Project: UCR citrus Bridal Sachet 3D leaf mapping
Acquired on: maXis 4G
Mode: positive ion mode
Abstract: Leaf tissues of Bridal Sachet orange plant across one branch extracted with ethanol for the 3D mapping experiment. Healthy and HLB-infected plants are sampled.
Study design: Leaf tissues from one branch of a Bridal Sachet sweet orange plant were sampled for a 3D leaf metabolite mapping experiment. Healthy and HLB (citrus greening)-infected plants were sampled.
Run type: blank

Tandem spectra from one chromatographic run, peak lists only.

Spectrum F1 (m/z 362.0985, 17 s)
      m/z   rel_int
===================
  85.0238        45
 127.0364        82
 128.0383        23
 145.0485       100
 146.0506        30
 161.0190        11
 163.0606        65
 180.0877        12
 181.0596        12
 184.8599        11
 200.0431        30
 203.0536        72
 219.0151        14
 272.0638        28
 281.0701        65
 289.0946        20
 325.1122        19
 360.1229        11

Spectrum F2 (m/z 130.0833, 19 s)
      m/z   rel_int
===================
  84.0415        13
  84.0772        32
  88.9459         5
 130.0839       100

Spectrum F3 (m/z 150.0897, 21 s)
      m/z   rel_int
===================
  84.9549         5
 113.0363         8
 122.0138        16
 132.0820         5
 150.0891       100

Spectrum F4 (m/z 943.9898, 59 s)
      m/z   rel_int
===================
 236.9095        14
 638.6481         9
 690.7886         7
 729.7451         7
 743.1326        13
 750.1797         8
 754.3700         9
 770.2144         8
 778.9143        10
 779.5257         7
 782.1154         8
 785.7261        11
 807.2091        10
 825.7840        10
 846.3723        12
 851.1236        13
 885.6385         7
 943.9972       100

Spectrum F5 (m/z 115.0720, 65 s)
      m/z   rel_int
===================
  90.9444         9
  91.9479         6
  97.0620        34
 108.9456        11
 115.0721       100

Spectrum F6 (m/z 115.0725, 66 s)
      m/z   rel_int
===================
  90.9456         7
  91.9456         8
  92.9500         8
  96.0762         7
  97.0605        66
  98.0229         7
  98.0609         8
 108.9585        10
 115.0723       100

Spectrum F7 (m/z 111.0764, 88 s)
      m/z   rel_int
===================
  86.9996       100
  88.0006        23
  96.0047        55
  97.0061        18
  99.0094        29
 106.0110        11

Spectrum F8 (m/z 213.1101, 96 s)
      m/z   rel_int
===================
 131.9328         8
 133.0830         4
 143.9964         6
 187.9329         8
 194.0736        10
 194.8133         7
 213.1091       100

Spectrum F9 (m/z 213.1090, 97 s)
      m/z   rel_int
===================
 131.0009         9
 140.9790        10
 142.0848        10
 204.0659        12
 213.1090       100

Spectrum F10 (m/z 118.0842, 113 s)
      m/z   rel_int
===================
  76.9204         9
  78.9815        11
 111.9494         6
 118.0841       100

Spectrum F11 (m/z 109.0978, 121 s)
      m/z   rel_int
===================
  86.9986        13
  98.0089        13
 107.0807         7
 109.0967       100

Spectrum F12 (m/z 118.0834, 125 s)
      m/z   rel_int
===================
  97.9498        10
  99.0138        11
 113.9593         9
 118.0834       100

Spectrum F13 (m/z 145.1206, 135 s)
      m/z   rel_int
===================
  84.0702         4
  99.1021         4
 109.0973       100
 119.0831         4
 122.0168        12
 127.1090        23

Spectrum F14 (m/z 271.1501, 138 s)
      m/z   rel_int
===================
 127.0795         8
 130.9973         6
 179.0183         5
 192.9505         5
 199.9589         4
 229.0704         4
 247.0881         4
 255.1597         5
 271.1516       100

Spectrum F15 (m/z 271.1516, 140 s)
      m/z   rel_int
===================
 109.0972         4
 130.0681         3
 151.0688         5
 201.1552         6
 204.9309         4
 209.9728         3
 235.1372         4
 247.0867        11
 271.1505       100

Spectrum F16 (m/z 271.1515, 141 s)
      m/z   rel_int
===================
 120.0930         8
 201.0402         3
 214.9694         6
 235.0972         4
 237.1293         3
 244.9373         4
 247.0006         6
 271.1537       100

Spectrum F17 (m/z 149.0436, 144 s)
      m/z   rel_int
===================
 133.0110        18
 139.0473        12
 149.0424       100

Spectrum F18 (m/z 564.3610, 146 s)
      m/z   rel_int
===================
  89.0564        16
 145.0243        20
 177.0504        11
 177.1113        11
 221.1157        11
 297.1573        11
 369.1079        12
 423.7418        13
 454.9113        12
 474.9038        10
 482.8632        10
 492.8878        11
 503.3046        12
 522.8867        14
 547.3273        34
 548.3340        27
 549.3521        16
 564.3658       100

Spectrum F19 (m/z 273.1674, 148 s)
      m/z   rel_int
===================
 131.9761        11
 178.9998         7
 199.0076         5
 223.0085         4
 225.0890         4
 228.9601        14
 233.0652         6
 236.0476         6
 273.1697       100

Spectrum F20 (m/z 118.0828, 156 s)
      m/z   rel_int
===================
  96.5066        13
 115.5015        15
 118.0834       100

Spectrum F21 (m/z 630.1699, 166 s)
      m/z   rel_int
===================
  85.0257         7
 129.0512        23
 147.0672        12
 153.0166        12
 177.0550         8
 281.0653         7
 303.0897       100
 304.0922        18
 331.1067         6
 345.0965        12
 377.0540        11
 449.1459        27
 450.1444         8
 465.1396        20
 466.1471        11
 476.1146        21
 477.1217         9
 630.1687        22

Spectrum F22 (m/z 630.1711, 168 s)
      m/z   rel_int
===================
 129.0525        22
 147.0655        15
 153.0196        13
 177.0522        16
 285.0746         8
 303.0880       100
 304.0842        10
 325.0707         9
 331.1094         8
 333.0542         8
 431.1458        10
 449.1211        10
 465.1483        25
 466.1446        11
 476.1163        17
 483.1141        13
 575.1823        13
 630.1782        19

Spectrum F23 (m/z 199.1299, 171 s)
      m/z   rel_int
===================
 122.9350         9
 147.9612         9
 174.9758         9
 176.0121        19
 176.9790        17
 183.9997         5
 199.1317       100

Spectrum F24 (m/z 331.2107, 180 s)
      m/z   rel_int
===================
 129.0213        37
 149.0609        55
 151.1021        23
 176.0945        14
 176.9287        25
 210.0205        29
 219.0140        20
 239.8837        18
 254.8900        28
 257.0724        20
 258.8346        37
 270.9957        29
 276.8742        19
 306.9541        23
 329.1929       100

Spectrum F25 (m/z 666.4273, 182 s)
      m/z   rel_int
===================
 133.0818        17
 134.0832        11
 191.1382        11
 309.2054        16
 402.7954        10
 409.6742         9
 434.7906         9
 438.8005        11
 465.5691        11
 476.7375         9
 487.2072        10
 494.9220         8
 563.0837        10
 573.3737        14
 632.2612        13
 649.4023        37
 650.4121        17
 666.4319       100

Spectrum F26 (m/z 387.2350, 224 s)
      m/z   rel_int
===================
 212.0081         8
 269.1907         7
 276.9472         9
 293.1519         8
 307.1216        11
 319.3961        12
 320.9404         6
 370.0223         7
 387.2335       100

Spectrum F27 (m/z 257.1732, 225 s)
      m/z   rel_int
===================
 121.0997        12
 145.0973         8
 154.9422        19
 167.0267         9
 174.9640        10
 213.9677        12
 238.0972        16
 243.9888        10
 248.9509         5
 257.1721       100

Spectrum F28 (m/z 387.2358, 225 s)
      m/z   rel_int
===================
 167.0003         6
 169.0091         8
 178.1386         6
 237.0238        12
 280.1156         6
 290.9413         8
 298.9119         7
 299.0628         7
 308.9661         7
 314.8913         5
 356.8742         5
 371.2303        13
 377.1412         7
 387.2358       100

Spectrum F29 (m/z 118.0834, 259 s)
      m/z   rel_int
===================
  91.0148        12
 105.4964        10
 115.5193        13
 116.0609         7
 118.0856       100

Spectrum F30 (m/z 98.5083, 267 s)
      m/z   rel_int
===================
  86.9748         7
  87.0003       100
  90.9462         5
  95.9045         7
  96.0062        46
  96.0307         5
  96.1225         6

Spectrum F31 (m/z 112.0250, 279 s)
      m/z   rel_int
===================
  84.0097        11
  93.0169        62
  99.0155        20
 102.0205        12
 106.9609        10
 112.0258       100

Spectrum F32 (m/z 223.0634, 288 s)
      m/z   rel_int
===================
 115.0309        13
 141.9573        20
 146.0282        26
 156.0514        20
 161.0199        15
 167.0279        33
 178.0862        17
 178.9622        31
 182.9021        26
 196.0220        16
 196.9818        19
 199.0094        15
 217.1918        11
 223.0632       100

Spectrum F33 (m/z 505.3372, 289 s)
      m/z   rel_int
===================
 164.9202         5
 177.0529         6
 284.1370         5
 288.9232         5
 310.0003         6
 410.8354         5
 410.9262         7
 452.9234         6
 467.1459         9
 487.2788         4
 505.3387       100

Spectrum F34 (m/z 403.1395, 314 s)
      m/z   rel_int
===================
  89.0574         6
 121.0573         7
 183.0276         8
 192.9854         7
 285.0841         9
 301.0703         6
 343.0875         6
 355.0829        10
 358.0630         9
 364.9210         8
 370.0296         7
 370.1158         8
 373.0928        43
 374.0848        18
 374.1064        12
 384.8972         7
 388.1181         7
 403.1432       100

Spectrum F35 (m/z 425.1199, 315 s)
      m/z   rel_int
===================
 120.0815         7
 146.9945         6
 215.1792         5
 220.9461         5
 225.2415         4
 310.8179         4
 326.8480         7
 362.2245         6
 367.0634        10
 380.9109         7
 395.0771        34
 396.0689        12
 419.9798         6
 425.1202       100

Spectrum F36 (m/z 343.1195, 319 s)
      m/z   rel_int
===================
 178.9941         8
 216.9136         8
 224.0828         9
 227.9204         8
 254.0939        10
 266.9904         9
 269.0664         8
 278.9203         9
 283.0866        11
 285.0705        15
 297.0699        13
 313.0741        42
 314.0757        17
 327.0861        16
 327.2136        10
 328.0926        16
 328.1256        10
 343.1203       100

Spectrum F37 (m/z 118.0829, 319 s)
      m/z   rel_int
===================
 106.0243        17
 106.1202         6
 118.0817       100

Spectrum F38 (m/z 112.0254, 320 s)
      m/z   rel_int
===================
  88.0015        17
  93.0172       100
  97.0076         5
  99.0157        13
 107.0118        15
 112.0259        97

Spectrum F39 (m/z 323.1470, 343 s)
      m/z   rel_int
===================
 159.1116        71
 195.1074       100
 198.9466        84
 245.2263        42
 279.1121        71
 303.1531        65
 312.8870        55
 321.1565        65

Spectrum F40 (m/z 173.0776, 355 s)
      m/z   rel_int
===================
  84.0865        10
 118.9439         9
 131.9483        10
 132.1030        11
 143.9994        13
 150.0067        15
 151.0135        12
 156.9595         9
 171.0895        13
 173.0782       100

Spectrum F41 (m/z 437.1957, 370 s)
      m/z   rel_int
===================
 148.9053         7
 149.0078        17
 212.0079        10
 278.1465        11
 302.9299         6
 322.9557        12
 347.0012        12
 355.9844        12
 360.9663         6
 407.9182         8
 412.9558        10
 435.2401         8
 435.4246         4
 437.1971       100

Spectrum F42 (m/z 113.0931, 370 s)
      m/z   rel_int
===================
  84.0147        18
  90.9476        16
  93.0163        31
  95.0809         9
  97.0198        16
 100.9401         9
 105.0343        12
 113.0919       100

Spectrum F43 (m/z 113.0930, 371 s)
      m/z   rel_int
===================
  75.0057         8
  82.9831        10
  84.0145         7
  90.9434        12
  93.0175        46
  95.0838         6
  96.0861        14
 113.0920       100

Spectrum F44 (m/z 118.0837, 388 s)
      m/z   rel_int
===================
  90.8978         7
 107.1411         7
 118.0833       100

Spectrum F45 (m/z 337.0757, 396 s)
      m/z   rel_int
===================
 242.8858         4
 244.9924         7
 249.9057         7
 250.9282         9
 251.9293         5
 263.0045        11
 268.9135         7
 276.9039         6
 301.0807         6
 324.2270        11
 329.9905         7
 332.8668         7
 333.7275         4
 337.0744       100

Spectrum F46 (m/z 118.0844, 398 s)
      m/z   rel_int
===================
  94.9378         8
  94.9860         5
 118.0844       100

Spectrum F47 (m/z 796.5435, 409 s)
      m/z   rel_int
===================
  89.0475         8
 133.0862         9
 148.1052        10
 149.0032         8
 177.1097        19
 231.1686         8
 237.1281         9
 265.1758         9
 356.9994         8
 365.2740        10
 377.2153        12
 478.8462         8
 532.9749         8
 713.4518         9
 757.0284        10
 779.5120        11
 781.5172        18
 796.5425       100

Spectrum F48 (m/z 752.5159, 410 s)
      m/z   rel_int
===================
 133.0796        13
 147.0828        11
 162.9172        12
 173.0948        12
 199.9999        10
 219.1192        14
 220.9391        14
 259.2148        11
 277.2301        12
 353.3688        12
 402.8941        10
 409.2328        11
 554.7678        16
 657.6233        11
 659.0823        12
 735.4925        41
 735.5701        11
 752.5186       100

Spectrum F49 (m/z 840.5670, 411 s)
      m/z   rel_int
===================
  89.0566        12
 133.0871        10
 163.1066         6
 175.0884         8
 177.1093         6
 233.1843         5
 310.8587         6
 397.2372         6
 471.3168         5
 585.4000         9
 671.0979         6
 720.8054         5
 748.2308         5
 764.9767         6
 789.2021         6
 823.5244        21
 824.5708         8
 840.5659       100

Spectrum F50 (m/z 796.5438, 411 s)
      m/z   rel_int
===================
  89.0561        22
 131.0688        19
 165.0349        11
 165.0898        12
 201.0538        10
 270.9818        13
 277.2448        13
 294.2192        11
 330.8188        13
 377.1969        14
 397.2484        12
 421.2257        13
 442.9497        10
 482.4933        16
 516.8692        23
 576.9697        11
 779.5206        16
 796.5418       100

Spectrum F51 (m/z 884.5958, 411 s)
      m/z   rel_int
===================
  89.0525        27
 133.0806        14
 165.0928         8
 177.1155        16
 221.1384        10
 259.9338         9
 275.2471         9
 303.2628         9
 323.0115         9
 431.4122         9
 510.3036        10
 545.8813         9
 741.7158         9
 745.0724         9
 867.5657        27
 867.6246        21
 868.5756        20
 884.5904       100

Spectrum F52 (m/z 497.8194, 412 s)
      m/z   rel_int
===================
  89.0551       100
 133.0825        75
 144.0750        21
 155.0981        34
 177.1119        65
 188.1027        51
 199.1252        39
 221.1359        60
 232.1293        58
 254.1489        42
 315.2093        22
 348.2187        38
 370.2308        20
 481.2708        17
 486.8310        24
 489.3217        29
 489.8061        37
 495.2585        23

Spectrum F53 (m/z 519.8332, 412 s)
      m/z   rel_int
===================
  89.0547        83
 133.0837       100
 147.0799        41
 155.0982        29
 160.0609        30
 166.0884        40
 177.1132        68
 178.1115        39
 221.1411        53
 232.1278        74
 243.1514        38
 304.1996        31
 315.2128        36
 348.2159        36
 508.8482        38
 511.3230        70
 511.8126        44
 519.8319        40

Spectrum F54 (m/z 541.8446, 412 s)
      m/z   rel_int
===================
  89.0556        70
  90.0583        32
 133.0814       100
 155.0995        32
 188.1017        42
 210.1191        83
 221.1387        33
 232.1305        48
 274.1773        36
 276.1613        32
 298.1748        40
 481.2632        52
 495.2513        42
 522.3412        33
 525.2876        48
 533.3351        42
 533.8411        46
 539.3647        41

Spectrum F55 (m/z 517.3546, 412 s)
      m/z   rel_int
===================
  89.0554        36
 131.0687        27
 133.0833       100
 166.0895        24
 177.1142        35
 188.1039        31
 188.1235        18
 221.1346        27
 232.1311        42
 293.7151        20
 303.2374        18
 345.7428        23
 349.1819        31
 508.8431        20
 509.3424        22
 511.3256        56
 511.8202        22
 515.3611        27

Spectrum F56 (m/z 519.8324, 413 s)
      m/z   rel_int
===================
  87.0382        52
  89.0548        79
 124.0787        35
 133.0855        93
 134.0919        44
 177.1097       100
 188.1038        93
 210.1162        35
 221.1404        81
 232.1281        45
 243.1508        45
 276.1588        43
 293.2074        36
 348.2186        52
 503.3086        61
 509.3474        44
 511.3249        47
 511.8328        56

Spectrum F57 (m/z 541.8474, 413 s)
      m/z   rel_int
===================
  89.0557       100
 133.0836        89
 155.1008        40
 177.1107        84
 210.1171        59
 221.1315        40
 232.1276        76
 254.1393        52
 263.1490        38
 265.1605        47
 276.1568        83
 348.2151        39
 370.2308        51
 392.2426        35
 525.2908        40
 530.8407        47
 539.2828        37
 541.8447        42

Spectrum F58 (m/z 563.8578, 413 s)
      m/z   rel_int
===================
  89.0519        41
 133.0864       100
 177.1107        80
 188.1067        45
 199.1296        27
 254.1425        46
 265.1660        60
 276.1534        61
 295.6996        31
 349.1839        31
 371.2320        31
 392.2546        33
 481.2748        34
 547.3297        32
 552.8814        27
 553.3687        36
 555.3473        49
 555.8550        40

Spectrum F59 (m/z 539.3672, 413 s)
      m/z   rel_int
===================
  87.0409        17
  89.0548        25
 133.0825        64
 144.0745        22
 155.1178        14
 210.1113        13
 221.1344        28
 232.1274        24
 235.1387        13
 243.1519        30
 259.2067        24
 276.1597        13
 305.1523        17
 437.2532        13
 478.5040        13
 522.3383        17
 533.8358        16
 537.3428       100

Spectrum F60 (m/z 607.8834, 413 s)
      m/z   rel_int
===================
  89.0582        47
 133.0807       100
 166.0929        50
 174.1253        32
 191.1079        34
 221.1419        78
 254.1404        49
 256.9294        43
 287.1758        59
 320.6815        34
 376.2091        32
 393.2068        35
 553.3815        40
 569.3114        34
 572.3808        32
 599.3667        95
 599.8744        50
 605.4044        71
